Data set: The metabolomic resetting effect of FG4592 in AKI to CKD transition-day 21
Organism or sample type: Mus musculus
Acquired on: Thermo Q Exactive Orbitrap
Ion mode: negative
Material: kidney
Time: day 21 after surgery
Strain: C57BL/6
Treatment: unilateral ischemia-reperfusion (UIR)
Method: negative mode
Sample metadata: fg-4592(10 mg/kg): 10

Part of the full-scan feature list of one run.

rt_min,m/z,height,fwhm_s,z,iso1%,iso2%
1.81,280.050,1.9e5,5,-,-,-
1.81,231.044,1.9e5,5,-,-,-
1.81,127.014,1.6e5,36,-,-,-
1.81,188.092,1.6e5,5,-,-,-
1.81,250.039,1.3e5,5,-,-,-
1.81,245.114,1.3e5,7,-,-,-
1.81,203.103,1.2e5,5,-,-,-
1.81,215.067,1.2e5,8,-,-,-
1.81,184.073,1.0e5,9,-,-,-
1.81,104.042,9.8e4,114,-,-,-
1.81,226.996,9.8e4,5,-,-,-
1.81,139.050,8.7e4,9,-,-,-
1.81,231.098,8.2e4,8,-,-,-
1.81,292.104,7.8e4,5,-,-,-
1.81,262.076,7.7e4,4,-,-,-
1.81,186.076,7.7e4,5,-,-,-
1.81,281.082,7.4e4,6,-,-,-
1.81,175.060,6.9e4,31,-,-,-
1.81,340.035,6.8e4,5,-,-,-
1.81,218.067,6.5e4,7,-,-,-
1.81,200.092,6.5e4,6,-,-,-
1.81,216.051,5.9e4,5,-,-,-
1.81,170.045,5.7e4,45,-,-,-
1.81,189.033,5.3e4,6,-,-,-
1.81,230.067,5.2e4,5,-,-,-
1.81,279.066,5.2e4,9,-,-,-
1.81,244.082,5.1e4,6,-,-,-
1.81,200.056,5.0e4,6,-,-,-
1.81,246.098,4.9e4,8,-,-,-
1.81,228.099,4.8e4,5,-,-,-
1.81,180.077,4.7e4,5,-,-,-
1.81,260.078,4.7e4,5,-,-,-
1.81,111.007,4.4e4,47,-,-,-
1.81,280.104,4.3e4,6,-,-,-
1.81,167.020,4.0e4,5,-,-,-
1.81,143.081,3.8e4,5,-,-,-
1.81,292.050,3.2e4,5,-,-,-
1.81,212.092,3.0e4,5,-,-,-
1.81,153.054,2.6e4,35,-,-,-
1.81,308.099,2.5e4,8,-,-,-
1.83,144.065,3.0e5,54,-,-,-
1.83,188.056,1.9e5,10,-,-,-
1.83,199.999,7.8e4,4,-,-,-
1.83,281.118,6.6e4,3,-,-,-
1.83,187.060,5.8e4,14,-,-,-
1.83,176.001,4.9e4,3,-,-,-
1.83,168.066,3.4e4,52,-,-,-
1.83,127.002,3.2e4,13,-,-,-
1.83,232.130,3.1e4,8,-,-,-
1.85,312.076,1.5e5,4,-,-,-
1.85,406.184,4.0e4,3,-,-,-
1.86,146.081,3.4e5,6,1,7,-
1.86,130.050,2.6e5,4,-,-,-
1.86,219.044,1.8e5,5,-,-,-
1.86,245.078,2.7e4,13,-,-,-
1.87,123.019,3.2e4,24,-,-,-
1.87,154.013,2.3e4,14,-,-,-
1.88,118.040,3.6e4,21,-,-,-
1.88,358.082,2.7e4,5,-,-,-
1.88,233.154,2.6e4,21,-,-,-
1.89,116.927,4.5e5,8,-,-,-
1.89,144.065,2.2e5,3,-,-,-
1.89,139.002,4.3e4,48,-,-,-
1.89,125.042,2.9e4,21,-,-,-
1.89,225.113,2.8e4,24,-,-,-
1.89,165.030,2.6e4,15,-,-,-
1.90,178.017,3.6e5,7,-,-,-
1.90,227.115,1.2e5,5,-,-,-
1.90,210.088,7.5e4,3,-,-,-
1.90,277.944,3.5e4,4,-,-,-
1.91,199.024,3.2e4,5,-,-,-
1.91,291.121,2.7e4,10,-,-,-
1.91,340.125,3.5e4,3,-,-,-
1.91,195.033,1.3e5,6,-,-,-
1.91,157.049,5.1e4,22,-,-,-
1.91,94.979,2.9e4,24,-,-,-
1.91,286.081,2.5e4,16,-,-,-
1.93,160.060,2.7e5,4,1,7,-
1.93,246.008,3.5e4,3,-,-,-
1.93,237.055,3.3e4,7,-,-,-
1.93,305.018,3.2e4,7,-,-,-
1.93,130.981,2.6e4,6,-,-,-
1.93,154.946,2.4e4,13,-,-,-
1.93,141.091,2.6e4,4,-,-,-
1.93,302.057,2.5e4,2,-,-,-
1.94,174.076,2.2e5,4,-,-,-
1.95,172.060,3.1e5,5,1,9,-
1.95,187.108,2.3e5,4,1,8,-
1.95,115.002,6.6e4,63,-,-,-
1.95,237.040,5.6e4,3,-,-,-
1.95,184.993,2.5e4,5,-,-,-
1.96,133.013,2.4e5,9,-,-,-
1.96,274.178,8.9e4,6,-,-,-
1.96,128.070,8.5e4,6,-,-,-
1.96,216.051,6.0e4,4,-,-,-
1.96,202.108,4.7e4,4,-,-,-
1.96,229.048,3.8e4,3,-,-,-
1.96,321.049,3.7e4,3,-,-,-
1.96,165.066,2.7e4,26,-,-,-
1.96,155.009,2.6e4,16,-,-,-
1.97,306.120,3.9e5,3,1,11,-
1.97,239.077,2.0e5,4,-,-,-
1.97,215.032,1.1e5,13,-,-,-
1.97,230.103,7.7e4,3,-,-,-
1.97,132.899,6.7e4,93,-,-,-
1.97,267.110,5.3e4,3,-,-,-
1.97,292.997,4.4e4,3,-,-,-
1.97,156.077,3.3e4,6,-,-,-
1.97,242.115,3.0e4,6,-,-,-
1.97,205.071,2.8e4,3,-,-,-
1.98,186.040,5.2e4,4,-,-,-
1.98,192.037,3.0e4,7,-,-,-
1.98,189.033,2.7e4,6,-,-,-
1.98,242.051,2.6e4,8,-,-,-
1.99,130.050,2.6e5,18,-,-,-
1.99,127.039,8.8e4,7,-,-,-
1.99,157.097,5.7e4,3,-,-,-
1.99,196.061,4.0e4,15,-,-,-
1.99,215.114,3.5e4,3,-,-,-
1.99,350.110,3.1e4,4,-,-,-
1.99,218.963,3.0e4,6,-,-,-
2.00,162.022,1.4e5,4,-,-,-
2.00,165.018,7.1e4,203,-,-,-
2.00,261.008,6.5e4,4,-,-,-
2.00,210.931,3.9e4,6,-,-,-
2.00,312.109,3.6e4,2,-,-,-
2.00,261.146,3.5e4,3,-,-,-
2.00,162.030,2.5e4,10,-,-,-
2.00,258.992,2.5e5,3,1,11,-
2.00,260.024,1.4e5,3,-,-,-
2.00,217.119,1.3e5,3,-,-,-
2.00,208.934,8.1e4,7,-,-,-
2.00,232.082,7.1e4,4,-,-,-
2.00,179.034,3.3e4,3,-,-,-
2.01,273.110,1.7e5,3,1,16,-
2.01,258.110,3.4e4,3,-,-,-
2.01,151.983,2.9e4,4,-,-,-
2.01,162.981,2.6e4,7,-,-,-
2.01,221.023,2.6e4,3,-,-,-
2.02,195.905,2.1e5,8,-,-,-
2.02,272.884,1.3e5,6,-,-,-
2.02,236.971,8.7e4,3,-,-,-
2.02,196.902,5.0e4,8,-,-,-
2.02,223.021,4.9e4,2,-,-,-
2.02,235.953,3.7e4,4,-,-,-
2.02,258.062,3.6e4,3,-,-,-
2.02,99.044,2.9e4,18,-,-,-
2.02,319.163,2.8e4,2,-,-,-
2.03,181.994,6.0e4,3,-,-,-
2.03,245.060,5.5e4,4,-,-,-
2.03,235.082,4.7e4,4,-,-,-
2.03,285.121,3.7e4,3,-,-,-
2.03,273.883,3.0e4,7,-,-,-
2.03,236.023,2.8e4,2,-,-,-
2.03,146.027,1.3e5,4,-,-,-
2.03,196.028,9.3e4,7,-,-,-
2.03,264.055,8.3e4,11,-,-,-
2.03,378.098,6.3e4,3,-,-,-
2.03,292.087,5.4e4,6,-,-,-
2.03,137.890,5.3e4,41,-,-,-
2.03,274.003,4.0e4,2,-,-,-
2.03,204.051,3.3e4,2,-,-,-
2.05,160.006,3.4e5,4,-,-,-
2.05,181.036,2.8e5,5,-,-,-
2.05,112.050,2.1e5,4,-,-,-
2.05,210.007,1.4e5,3,-,-,-
2.05,206.049,8.4e4,2,-,-,-
2.05,293.136,6.3e4,6,-,-,-
2.05,297.120,5.9e4,10,-,-,-
2.05,259.933,4.9e4,2,-,-,-
2.05,180.077,4.4e4,8,-,-,-
2.05,366.134,3.3e4,5,-,-,-
2.05,163.050,2.8e4,22,-,-,-
2.05,190.017,4.5e5,4,-,-,-
2.05,248.114,2.9e5,4,-,-,-
2.05,224.056,2.8e5,4,-,-,-
2.05,224.067,2.4e5,4,-,-,-
2.05,339.033,2.0e5,3,-,-,-
2.05,189.076,1.8e5,6,-,-,-
2.05,208.028,1.3e5,5,-,-,-
2.05,277.087,1.2e5,3,-,-,-
2.05,167.978,8.6e4,3,-,-,-
2.05,112.039,6.8e4,8,-,-,-
2.05,263.078,6.4e4,3,-,-,-
2.05,295.007,3.6e4,13,-,-,-
2.08,238.021,6.0e5,5,-,-,-
2.08,142.050,5.8e5,42,-,-,-
2.08,152.022,5.7e5,5,-,-,-
2.08,187.097,5.7e5,5,-,-,-
2.08,192.033,5.5e5,5,-,-,-
2.08,220.065,5.4e5,5,-,-,-
2.08,274.094,5.2e5,5,-,-,-
2.08,171.065,5.0e5,5,-,-,-
2.08,150.038,4.8e5,5,-,-,-
2.08,117.054,4.7e5,5,-,-,-
2.08,87.007,4.4e5,36,-,-,-
2.08,158.081,4.3e5,80,-,-,-
2.08,220.028,3.9e5,5,-,-,-
2.08,302.136,3.9e5,5,-,-,-
2.08,309.113,3.7e5,10,-,-,-
2.08,202.108,3.6e5,5,-,-,-
2.08,174.076,3.3e5,5,-,-,-
2.08,165.055,3.2e5,5,-,-,-
2.08,376.067,3.1e5,5,-,-,-
2.08,217.108,3.0e5,5,-,-,-
2.08,131.034,2.8e5,26,-,-,-
2.08,145.069,2.8e5,6,-,-,-
2.08,249.055,2.7e5,5,-,-,-
2.08,242.078,2.7e5,8,-,-,-
2.08,280.086,2.6e5,5,-,-,-
2.08,394.075,2.5e5,4,-,-,-
2.08,129.054,2.3e5,60,-,-,-
2.08,162.022,2.3e5,5,-,-,-
2.08,146.081,2.2e5,5,-,-,-
2.08,291.066,2.2e5,5,-,-,-
2.08,153.029,2.2e5,5,-,-,-
2.08,186.076,2.2e5,6,-,-,-
2.08,204.033,2.2e5,4,1,15,-
2.08,277.050,2.1e5,5,-,-,-
2.08,280.050,2.0e5,5,-,-,-
2.08,318.029,2.0e5,5,-,-,-
2.08,158.045,2.0e5,6,-,-,-
2.08,234.044,1.9e5,5,-,-,-
2.08,127.075,1.9e5,4,-,-,-
2.08,247.039,1.9e5,5,-,-,-
2.08,155.045,1.8e5,5,-,-,-
2.08,163.039,1.7e5,5,-,-,-
2.08,230.067,1.6e5,4,-,-,-
2.08,248.023,1.6e5,6,-,-,-
2.08,184.061,1.6e5,8,-,-,-
2.08,216.087,1.6e5,5,-,-,-
2.08,200.056,1.6e5,5,-,-,-
2.08,260.024,1.6e5,6,-,-,-
2.08,262.039,1.6e5,5,-,-,-
2.08,119.049,1.5e5,9,-,-,-
2.08,112.016,1.4e5,5,-,-,-
2.08,126.055,1.4e5,6,-,-,-
2.08,203.049,1.3e5,5,-,-,-
2.08,268.050,1.3e5,5,-,-,-
2.08,261.055,1.3e5,5,-,-,-
2.08,225.088,1.3e5,8,-,-,-
2.08,182.045,1.2e5,16,-,-,-
2.08,214.072,1.2e5,8,-,-,-
2.08,292.050,1.1e5,4,-,-,-
2.08,279.066,6.8e4,4,-,-,-
2.08,198.040,6.1e4,7,-,-,-
2.08,128.038,5.3e4,9,-,-,-
2.08,213.087,5.2e4,6,-,-,-
2.08,227.103,5.1e4,7,-,-,-
2.08,198.075,4.8e4,7,-,-,-
2.08,230.103,4.7e4,6,-,-,-
2.08,161.081,4.7e4,8,-,-,-
2.08,211.072,4.4e4,5,-,-,-
2.08,212.092,3.9e4,11,-,-,-
2.08,237.061,3.6e4,14,-,-,-
2.08,123.055,3.5e4,9,-,-,-
2.08,183.077,3.5e4,6,-,-,-
2.08,168.029,3.3e4,10,-,-,-
2.08,212.056,2.9e4,6,-,-,-
2.11,250.951,5.9e5,6,-,-,-
2.11,232.028,5.6e5,6,-,-,-
2.11,259.130,5.4e5,5,-,-,-
2.11,306.058,4.4e5,8,1,13,-
2.11,234.956,3.1e5,6,-,-,-
2.11,115.039,3.0e5,6,-,-,-
2.11,211.108,1.9e5,9,-,-,-
2.11,194.045,1.1e5,7,-,-,-
2.11,166.050,1.1e5,10,-,-,-
2.11,250.039,8.7e4,5,-,-,-
2.11,181.061,8.5e4,7,-,-,-
2.11,231.044,8.4e4,5,-,-,-
2.11,206.012,7.5e4,7,-,-,-
2.11,153.066,6.8e4,7,-,-,-
2.11,281.099,6.7e4,6,-,-,-
2.11,174.022,6.4e4,9,-,-,-
2.11,143.070,5.4e4,10,-,-,-
2.11,360.999,4.5e4,8,-,-,-
2.11,164.038,4.5e4,8,-,-,-
2.11,135.049,3.6e4,25,-,-,-
2.13,115.919,2.9e5,8,-,-,-
2.13,117.000,2.7e5,6,-,-,-
2.13,340.104,1.1e5,7,-,-,-
2.13,175.024,9.1e4,30,-,-,-
2.13,214.021,7.8e4,9,-,-,-
2.13,230.012,7.1e4,8,-,-,-
2.13,171.007,6.1e4,6,-,-,-
2.13,116.919,4.6e4,9,-,-,-
2.13,145.013,4.0e4,36,-,-,-
2.13,132.922,3.2e4,16,-,-,-
2.13,241.119,2.9e4,22,-,-,-
2.13,96.959,2.9e4,13,-,-,-
2.16,136.890,4.1e5,83,-,-,-
2.16,203.997,1.5e5,9,-,-,-
2.16,135.893,1.2e5,33,-,-,-
2.16,117.927,1.2e5,8,-,-,-
2.16,228.051,5.3e4,10,-,-,-
2.16,310.116,4.0e4,8,-,-,-
2.16,188.034,2.4e4,15,-,-,-
2.18,167.045,5.8e4,13,-,-,-
2.21,210.044,1.3e5,10,-,-,-
2.21,392.066,3.5e4,7,-,-,-
2.21,144.065,2.2e5,6,-,-,-
2.21,293.144,2.5e4,8,-,-,-
2.22,281.972,4.3e4,9,-,-,-
2.22,237.088,3.8e4,8,-,-,-
2.22,379.234,2.5e4,33,-,-,-
2.22,189.030,2.4e4,3,-,-,-
2.23,116.070,5.9e5,5,-,-,-
2.23,109.003,2.8e4,13,-,-,-
2.23,138.055,3.3e5,7,1,9,-
2.23,140.985,1.1e5,164,-,-,-
2.23,119.034,1.0e5,3,-,-,-
2.23,288.909,3.8e4,23,-,-,-
2.23,194.914,2.8e4,3,-,-,-
2.24,292.141,1.9e5,11,-,-,-
2.24,143.053,3.0e4,10,-,-,-
2.25,89.020,3.0e4,5,-,-,-
2.26,162.041,3.8e4,12,-,-,-
2.27,130.050,2.2e5,3,-,-,-
2.27,133.013,1.4e5,7,-,-,-
2.27,235.953,9.1e4,49,-,-,-
2.27,154.946,3.6e4,48,-,-,-
2.28,194.914,2.9e4,2,-,-,-
2.28,278.982,2.6e4,20,-,-,-
2.29,112.984,4.5e5,5,1,4,-
2.29,124.039,3.1e5,26,-,-,-
2.29,117.018,2.4e5,2,-,-,-
2.29,117.927,1.7e5,11,-,-,-
2.29,119.034,1.3e5,2,-,-,-
2.29,313.932,5.5e4,43,-,-,-
2.29,96.968,2.1e5,8,-,-,-
2.31,274.881,7.6e4,46,-,-,-
2.31,137.023,2.9e5,28,-,-,-
2.31,192.911,2.5e5,52,-,-,-
2.31,144.065,1.9e5,3,-,-,-
2.31,196.903,1.8e5,160,-,-,-
2.31,162.030,2.5e4,41,-,-,-
2.32,148.043,3.1e5,12,-,-,-
2.32,119.034,1.1e5,5,-,-,-
2.33,130.050,2.1e5,2,-,-,-
2.34,112.984,4.3e5,4,-,-,-
2.34,104.034,2.2e5,3,-,-,-
2.35,117.018,2.1e5,3,-,-,-
2.35,286.912,7.4e4,47,-,-,-
2.37,194.914,3.2e4,7,-,-,-
2.37,99.924,2.3e4,14,-,-,-
2.38,137.023,2.3e5,2,-,-,-
2.38,133.013,1.5e5,83,-,-,-
2.38,118.050,2.6e5,5,-,-,-
2.38,117.018,2.3e5,4,-,-,-
2.39,116.070,5.1e5,3,-,-,-
2.39,124.039,3.1e5,13,-,-,-
2.39,158.977,2.7e5,18,-,-,-
2.39,104.034,2.4e5,4,-,-,-
2.39,130.050,2.3e5,4,-,-,-
2.39,127.014,1.5e5,3,-,-,-
2.39,232.924,4.1e4,49,-,-,-
2.41,116.034,2.3e5,10,-,-,-
2.41,155.009,2.9e4,47,-,-,-
2.41,129.037,1.2e5,3,-,-,-
2.41,118.926,4.5e4,105,-,-,-
2.42,194.896,2.9e4,7,-,-,-
2.42,131.034,2.5e5,24,-,-,-
2.42,137.023,2.4e5,5,-,-,-
2.43,158.977,2.9e5,6,-,-,-
2.43,130.050,2.1e5,2,-,-,-
2.43,113.023,1.1e5,129,-,-,-
2.43,174.076,3.0e4,21,-,-,-
2.43,116.070,5.1e5,2,-,-,-
2.43,148.006,8.3e4,18,-,-,-
2.43,194.914,3.3e4,5,-,-,-
2.44,134.046,3.4e5,4,-,-,-
2.44,144.065,1.8e5,4,-,-,-
2.45,135.894,1.2e5,90,-,-,-
2.46,116.070,4.8e5,3,-,-,-
2.46,145.049,1.1e5,4,-,-,-
2.47,117.018,2.1e5,4,-,-,-
2.47,144.065,1.8e5,5,-,-,-
2.48,118.050,2.5e5,5,-,-,-
2.48,104.034,2.1e5,9,-,-,-
2.48,119.034,1.1e5,6,-,-,-
2.49,137.023,2.6e5,3,-,-,-
2.49,117.927,1.5e5,19,-,-,-
2.50,116.070,4.7e5,7,-,-,-
2.50,194.913,2.6e4,8,-,-,-
2.51,270.889,4.7e4,47,-,-,-
2.51,262.130,2.8e4,14,-,-,-
2.52,117.018,2.3e5,4,-,-,-
2.53,249.008,2.7e4,7,-,-,-
2.55,196.909,6.1e4,48,-,-,-
2.56,137.023,2.5e5,3,-,-,-
2.57,151.025,3.8e5,4,-,-,-
2.57,273.884,1.6e5,47,-,-,-
2.57,127.014,1.5e5,17,-,-,-
2.57,350.861,1.1e5,45,1,30,-
2.57,194.896,2.8e4,6,-,-,-
2.58,158.977,3.3e5,8,1,3,-
2.58,189.033,3.6e4,9,-,-,-
2.58,256.920,3.4e4,21,-,-,-
2.58,194.914,3.3e4,10,-,-,-
